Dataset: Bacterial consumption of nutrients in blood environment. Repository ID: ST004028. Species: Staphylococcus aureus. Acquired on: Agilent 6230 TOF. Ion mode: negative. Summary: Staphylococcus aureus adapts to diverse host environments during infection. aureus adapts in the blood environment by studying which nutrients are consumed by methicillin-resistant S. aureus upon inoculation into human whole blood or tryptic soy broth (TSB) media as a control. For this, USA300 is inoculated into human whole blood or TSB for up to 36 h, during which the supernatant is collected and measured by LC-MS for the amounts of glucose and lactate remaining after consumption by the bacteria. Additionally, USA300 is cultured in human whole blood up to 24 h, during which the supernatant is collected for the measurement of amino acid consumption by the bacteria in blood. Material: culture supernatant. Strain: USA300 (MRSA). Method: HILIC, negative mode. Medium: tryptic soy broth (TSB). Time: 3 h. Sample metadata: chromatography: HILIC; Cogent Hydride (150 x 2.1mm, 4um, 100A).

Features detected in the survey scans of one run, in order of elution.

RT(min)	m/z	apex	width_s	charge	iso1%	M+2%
7.23	198.016	8.3e3	13	-	-	-
7.24	182.043	1.5e4	10	-	-	-
7.24	114.054	1.4e4	15	-	-	-
7.26	266.003	6.9e3	16	-	-	-
7.28	250.028	7.3e3	20	-	-	-
7.29	298.967	1.8e4	16	-	-	-
7.29	686.822	6.7e3	21	-	-	-
7.31	282.993	1.8e4	18	-	-	-
7.31	602.863	6.1e3	19	-	-	-
7.33	215.006	5.4e4	15	-	-	-
7.33	201.086	9.7e3	25	-	-	-
7.33	466.889	9.7e3	17	-	-	-
7.34	199.032	5.0e4	16	-	-	-
7.34	366.954	1.3e4	15	-	-	-
7.34	382.928	1.2e4	18	-	-	-
7.34	534.876	9.4e3	18	-	-	-
7.34	618.837	8.8e3	18	-	-	-
7.34	301.054	7.2e3	11	-	-	-
7.34	702.796	6.9e3	20	-	-	-
7.34	550.850	6.5e3	18	-	-	-
7.34	770.782	6.0e3	20	-	-	-
7.36	450.915	1.0e4	17	-	-	-
7.36	1021.613	7.1e3	6	-	-	-
7.41	267.017	7.0e3	20	-	-	-
7.44	191.066	6.4e3	21	-	-	-
7.49	785.151	6.6e3	12	1	61	-
7.51	779.206	1.9e4	11	1	31	-
7.51	863.167	1.8e4	11	1	38	19
7.51	963.102	1.4e4	12	1	47	-
7.51	947.129	1.3e4	12	1	38	-
7.51	701.192	1.1e4	10	1	26	42
7.51	1031.089	9.8e3	12	1	42	-
7.51	1047.063	8.8e3	12	1	43	41
7.53	665.213	3.5e4	9	1	30	11
7.53	879.141	2.5e4	10	1	36	25
7.63	145.060	6.1e3	17	-	-	-
7.66	345.176	2.2e4	19	-	-	-
7.66	196.070	7.4e3	13	-	-	-
7.71	322.053	7.3e3	21	-	-	-
7.71	366.867	7.1e3	93	-	-	-
7.73	239.089	1.0e4	98	-	-	-
7.73	282.906	6.1e3	95	-	-	-
7.74	652.372	1.2e4	37	1	41	-
7.76	301.000	7.8e3	56	-	-	-
7.79	232.092	8.6e3	30	-	-	-
7.81	198.945	9.6e3	118	-	-	-
7.81	388.154	8.4e3	40	-	-	-
7.81	1021.617	8.1e3	12	-	-	-
7.81	420.153	7.6e3	28	-	-	-
7.86	488.975	7.1e3	94	-	-	-
7.88	192.076	1.3e4	59	-	-	-
7.89	438.802	7.8e3	83	-	-	-
7.93	380.842	2.3e4	91	-	-	-
7.93	700.713	1.1e4	85	-	-	-
7.94	650.387	5.0e4	22	1	39	-
7.94	718.372	7.7e3	23	1	51	-
7.94	309.131	7.3e3	43	-	-	-
7.96	735.351	9.0e3	18	1	49	-
7.98	306.073	9.1e3	90	-	-	-
7.99	849.375	9.6e3	13	1	51	-
8.01	734.348	2.0e4	24	-	-	-
8.01	811.419	8.5e3	13	1	46	-
8.01	786.675	6.1e3	53	-	-	-
8.04	296.881	3.3e4	93	-	-	-
8.04	464.804	1.8e4	61	-	-	-
8.04	382.841	8.3e3	88	-	-	-
8.04	868.637	6.2e3	57	-	-	-
8.06	281.124	8.7e3	44	-	-	-
8.08	298.879	8.9e3	60	-	-	-
8.08	466.803	7.1e3	89	-	-	-
8.09	426.234	3.5e4	23	1	26	-
8.09	548.765	1.2e4	55	-	-	-
8.09	716.689	6.1e3	54	-	-	-
8.11	632.727	7.8e3	56	-	-	-
8.11	618.751	6.6e3	71	-	-	-
8.13	526.191	1.3e4	28	1	23	-
8.13	510.205	9.9e3	23	-	-	-
8.13	594.171	6.3e3	28	-	-	-
8.14	214.918	1.0e4	94	-	-	-
8.14	202.891	9.2e3	81	-	-	-
8.14	286.852	7.6e3	80	-	-	-
8.14	1098.561	7.1e3	45	-	-	-
8.14	370.814	6.7e3	70	-	-	-
8.16	442.229	4.6e4	33	1	25	7
8.16	550.764	6.5e3	56	-	-	-
8.18	704.303	2.2e4	50	1	38	-
8.18	90.130	6.7e3	14	-	-	-
8.18	1022.572	6.5e3	8	-	-	-
8.18	246.108	6.5e3	40	-	-	-
8.19	702.714	6.5e3	61	-	-	-
8.19	692.687	6.2e3	61	-	-	-
8.21	313.097	8.6e3	13	-	-	-
8.29	218.932	4.7e4	65	1	10	-
8.31	216.097	2.3e4	37	-	-	-
8.33	187.107	1.3e4	16	-	-	-
8.33	696.391	7.0e3	37	-	-	-
8.34	220.932	1.1e4	68	-	-	-
8.34	354.840	7.1e3	88	-	-	-
8.38	1035.845	6.6e3	9	-	-	-
8.38	266.934	6.2e3	24	-	-	-
